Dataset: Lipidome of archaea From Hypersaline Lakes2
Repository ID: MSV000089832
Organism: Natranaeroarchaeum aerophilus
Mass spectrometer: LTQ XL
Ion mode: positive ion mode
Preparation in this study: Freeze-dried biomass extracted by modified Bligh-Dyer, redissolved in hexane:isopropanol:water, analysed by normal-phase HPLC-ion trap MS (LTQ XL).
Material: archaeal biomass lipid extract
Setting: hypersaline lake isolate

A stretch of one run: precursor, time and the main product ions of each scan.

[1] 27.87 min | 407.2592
large [> 25 %]:
360.0958
medium [5–25 %]:
361.1922
small [≤ 5 %]:
362.2153

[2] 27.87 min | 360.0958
large [> 25 %]:
302.0204	342.9068
medium [5–25 %]:
178.0128	292.7818	305.1288	318.0151	319.0277	341.1563

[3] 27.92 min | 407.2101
large [> 25 %]:
360.1453	361.1974
small [≤ 5 %]:
362.2169	388.9456	405.2483

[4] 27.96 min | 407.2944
large [> 25 %]:
360.1083	361.1510
small [≤ 5 %]:
362.1926

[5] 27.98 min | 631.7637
large [> 25 %]:
248.9352	406.1010
medium [5–25 %]:
277.0176	378.2271
small [≤ 5 %]:
216.8992	613.0858

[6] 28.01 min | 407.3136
large [> 25 %]:
360.2274
medium [5–25 %]:
361.1378
small [≤ 5 %]:
362.2063	388.7945

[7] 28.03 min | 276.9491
large [> 25 %]:
217.0208
medium [5–25 %]:
259.0482
small [≤ 5 %]:
198.9948	235.2348

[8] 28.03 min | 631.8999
large [> 25 %]:
248.9299	406.0854
medium [5–25 %]:
276.9935	378.1357
small [≤ 5 %]:
216.9276	613.0646	613.9669

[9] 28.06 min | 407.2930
large [> 25 %]:
360.1545	361.2384
small [≤ 5 %]:
362.1944

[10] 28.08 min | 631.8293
large [> 25 %]:
248.9254	406.1064
medium [5–25 %]:
216.9759	277.0627	378.0984
small [≤ 5 %]:
291.1100	612.9521

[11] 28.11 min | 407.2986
large [> 25 %]:
360.1754
medium [5–25 %]:
361.1635
small [≤ 5 %]:
362.1495

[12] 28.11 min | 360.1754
large [> 25 %]:
314.8760	342.9396
medium [5–25 %]:
262.9226	311.0871	318.8925
small [≤ 5 %]:
250.9712

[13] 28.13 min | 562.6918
large [> 25 %]:
355.7016	377.7688	428.1427	436.7975
medium [5–25 %]:
133.0628	177.0358	199.1374	221.1830	243.1330	265.0148	333.6555	341.1693	384.3463	385.0533	399.6578	437.6826	518.6725	519.5680	540.7093	547.1457	554.2485
small [≤ 5 %]:
230.2899	287.1110	309.0285	356.7680	386.1784	392.6716	397.1373	403.2514	406.0867	414.7205	429.0114	464.1689	496.5684	541.8010	555.1363

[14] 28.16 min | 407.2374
large [> 25 %]:
360.1464	361.1907
small [≤ 5 %]:
362.2243	389.0025

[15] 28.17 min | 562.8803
large [> 25 %]:
428.2061	436.7505
medium [5–25 %]:
133.1407	177.0302	199.0951	221.0984	230.2038	243.1244	264.9888	333.8176	341.0226	356.2195	377.7017	385.0600	399.4734	437.6899	518.9221	520.0670	540.7900	547.0795	554.2609
small [≤ 5 %]:
154.9482	297.0689	309.0101	353.0784	384.3253	392.7722	397.0867	400.2732	406.2086	421.4996	422.3468	429.2151	447.2221	509.5612	517.0761

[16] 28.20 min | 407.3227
large [> 25 %]:
360.1646	361.1876
small [≤ 5 %]:
362.1677

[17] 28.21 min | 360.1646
large [> 25 %]:
342.7527
medium [5–25 %]:
287.9731	318.9034

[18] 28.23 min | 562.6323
large [> 25 %]:
355.7009	428.0366	436.5366	437.3226
medium [5–25 %]:
133.1115	176.9806	199.0142	221.0018	243.0281	250.9504	251.7619	265.0640	317.2773	341.0856	353.0296	385.0981	399.6678	428.7947	518.9267	540.7919	547.0181	554.0384
small [≤ 5 %]:
161.0751	195.0546	238.9961	274.1574	297.1637	309.1664	342.2685	383.7715	385.9897	396.9914	403.2316	509.5195	541.6987	554.7011

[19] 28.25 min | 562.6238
large [> 25 %]:
428.2115	436.7221
medium [5–25 %]:
133.0473	176.9746	199.1001	221.1616	243.1070	265.1102	308.9538	333.7462	341.0570	353.0572	355.7014	378.2022	385.0463	421.5065	437.6568	518.8760	520.0654	540.6315	541.3661	547.1623	554.0598
small [≤ 5 %]:
195.0747	239.2079	252.2254	287.1591	296.7578	386.0383	392.7297	397.0285	429.1976	447.2946	464.2492	508.3014	554.7982

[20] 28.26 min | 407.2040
large [> 25 %]:
360.1286	361.1630
small [≤ 5 %]:
362.2010	388.8725	407.2019

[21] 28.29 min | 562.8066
large [> 25 %]:
428.2220	436.7299
medium [5–25 %]:
133.0927	177.0191	199.1531	221.1637	243.0425	265.0268	308.9616	333.6728	341.0928	356.2008	378.2352	385.1319	399.4926	421.6932	429.1731	437.7722	518.7533	520.0504	540.8912	546.9796	554.1359
small [≤ 5 %]:
208.1726	252.1117	297.2840	317.2990	342.2390	353.1069	384.3811	386.0287	400.1253	414.7147	503.1793	548.2197	554.9903

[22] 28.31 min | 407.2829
large [> 25 %]:
360.0625	361.1831
small [≤ 5 %]:
362.2650

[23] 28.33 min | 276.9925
large [> 25 %]:
216.9943
medium [5–25 %]:
258.1028	259.1228
small [≤ 5 %]:
155.0809	193.1873

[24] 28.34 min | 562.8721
large [> 25 %]:
133.0697	221.0816	333.6637	341.0992	377.7001	384.7751	428.0521	428.8554	437.2734	518.9214	540.8404	547.0520	554.1460
medium [5–25 %]:
176.9636	199.0514	243.0467	252.1618	264.9352	286.9785	295.0822	295.7462	297.1475	308.9358	317.3828	334.3823	339.2374	353.0017	356.1896	385.3810	397.1047	414.6726	420.2915	421.5098	447.2928	518.0707	520.1911

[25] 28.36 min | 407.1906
large [> 25 %]:
360.1343	361.1204
small [≤ 5 %]:
362.2375	389.0021	405.2437

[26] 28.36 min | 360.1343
large [> 25 %]:
223.8499	317.9437	342.7700	345.0429
medium [5–25 %]:
287.7808	301.9014	341.7717

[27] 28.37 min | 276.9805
large [> 25 %]:
216.9974
medium [5–25 %]:
234.9904	259.0588
small [≤ 5 %]:
178.8024	231.0200	233.9543

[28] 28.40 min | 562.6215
large [> 25 %]:
428.2299	436.7906
medium [5–25 %]:
133.1022	176.9422	199.1039	221.0931	243.0649	265.0078	333.7234	341.0652	378.3060	384.9805	518.8421	540.6797	541.4031	547.1166	554.3093
small [≤ 5 %]:
252.1277	274.1786	296.0950	297.1878	309.0303	353.1609	356.3032	386.0896	397.1946	419.8830	421.4507	429.2675	438.1718	516.9453	520.3670

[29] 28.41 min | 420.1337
large [> 25 %]:
148.9228	167.0260	225.9399	301.9299	313.0076	360.8819	392.0555	400.9685	402.1402	402.9824	418.0760
medium [5–25 %]:
107.1115	127.1501	171.1915	190.9562	227.1051	239.0369	275.7148	293.0132	303.0133	314.1121	326.9342	336.2809	341.0710	342.3403	353.1364	360.0159	371.9713	372.9512	374.2365	375.1876	382.7944	384.0445	385.0403	393.1226	400.1975

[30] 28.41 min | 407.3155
large [> 25 %]:
360.1307	361.2559
small [≤ 5 %]:
362.2218	388.9171	405.0935

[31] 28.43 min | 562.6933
large [> 25 %]:
221.0758	333.6590	355.6922	428.2178	437.2473	518.7354
medium [5–25 %]:
133.0773	177.0457	199.0778	243.0097	264.9151	297.2682	317.3284	341.0653	352.9967	378.2346	385.0121	386.2077	392.6598	397.1581	399.4783	400.2400	405.9786	421.8304	429.2928	520.0654	540.9097	547.1599	554.0277	554.8348
small [≤ 5 %]:
195.1149	239.2275	309.0391	342.1272	447.2258	541.7327

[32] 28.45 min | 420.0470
large [> 25 %]:
226.0052	274.7141	302.0106	313.0335	360.8849	391.9959	401.0257
medium [5–25 %]:
107.0880	127.0291	148.9771	166.8949	191.1261	227.0249	239.1016	301.1744	303.0496	314.1649	327.0048	336.2306	340.6590	341.3218	342.0945	342.7974	359.9418	372.1186	373.1151	374.0641	374.9301	383.0072	385.0317	392.9682	394.2011	400.1108	402.2292	402.9690	418.1802

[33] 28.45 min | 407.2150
large [> 25 %]:
360.1444	361.2135
small [≤ 5 %]:
362.1671

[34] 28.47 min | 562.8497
large [> 25 %]:
133.1190	177.0251	199.0547	221.0749	265.0602	341.1377	378.3675	385.1065	399.6888	428.1719	518.8058	554.2289
medium [5–25 %]:
117.1534	230.2030	242.9572	252.1680	297.2147	308.8843	317.3900	334.2687	352.9230	356.2993	361.8519	383.4650	384.3706	386.0659	397.0521	429.2043	437.7194	447.3342	464.1111	520.0750	540.5242	541.2999	547.1000	555.1628

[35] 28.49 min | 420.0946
large [> 25 %]:
226.0190	302.1128	313.0270	392.0053	400.9267	403.0034
medium [5–25 %]:
107.1119	127.0969	149.0612	167.0414	171.0675	227.1387	239.1080	274.8459	301.0634	303.0908	313.9830	326.9617	336.1021	337.1579	341.2837	358.8072	359.9313	361.0687	362.0134	372.0881	373.0533	374.9184	376.1212	382.7808	383.7227	384.9111	393.1125	400.0914	401.9957	418.1152

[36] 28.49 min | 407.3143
large [> 25 %]:
360.1925
medium [5–25 %]:
361.1593
small [≤ 5 %]:
362.1584	388.9596

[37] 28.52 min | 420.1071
large [> 25 %]:
226.0206	302.0815	313.0378	392.0582	401.0899	403.1014
medium [5–25 %]:
107.0484	126.9627	148.9833	166.9182	226.8961	239.0883	275.0702	285.0716	293.0734	301.0354	303.0448	314.0513	327.0782	328.0235	336.2815	340.7122	353.0033	360.0215	360.9494	373.9305	374.9786	382.2964	385.1535	393.1403	400.3562	401.8923	418.0571
small [≤ 5 %]:
191.1181	359.2406	372.9602

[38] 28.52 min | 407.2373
large [> 25 %]:
360.1546	361.2361
small [≤ 5 %]:
362.1453	388.9669

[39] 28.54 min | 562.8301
large [> 25 %]:
133.0356	177.1053	221.1346	265.1321	333.8042	355.7070	377.7695	385.0582	399.6560	428.1498	437.3073	518.8230	540.8459
medium [5–25 %]:
199.0207	239.0927	243.0671	252.0449	252.8643	297.2238	308.9927	340.9973	342.1533	353.1192	378.8401	385.9725	392.7177	421.3128	429.2479	447.3754	508.1223	519.9030	541.6433	547.1492	548.0538	554.1959	555.0628

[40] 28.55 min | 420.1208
large [> 25 %]:
226.1001	302.0461	313.0513	361.0327	392.0138	402.9218
medium [5–25 %]:
107.0362	127.0744	148.9418	167.0003	191.0885	211.0874	227.0118	239.1095	274.9786	285.0884	303.0375	313.9845	324.9846	327.0623	327.9892	336.2654	340.7871	359.9556	372.2864	373.1697	374.2439	375.0162	376.2091	384.9031	393.1859	400.2561	401.0383	401.8080	404.1087	418.0203
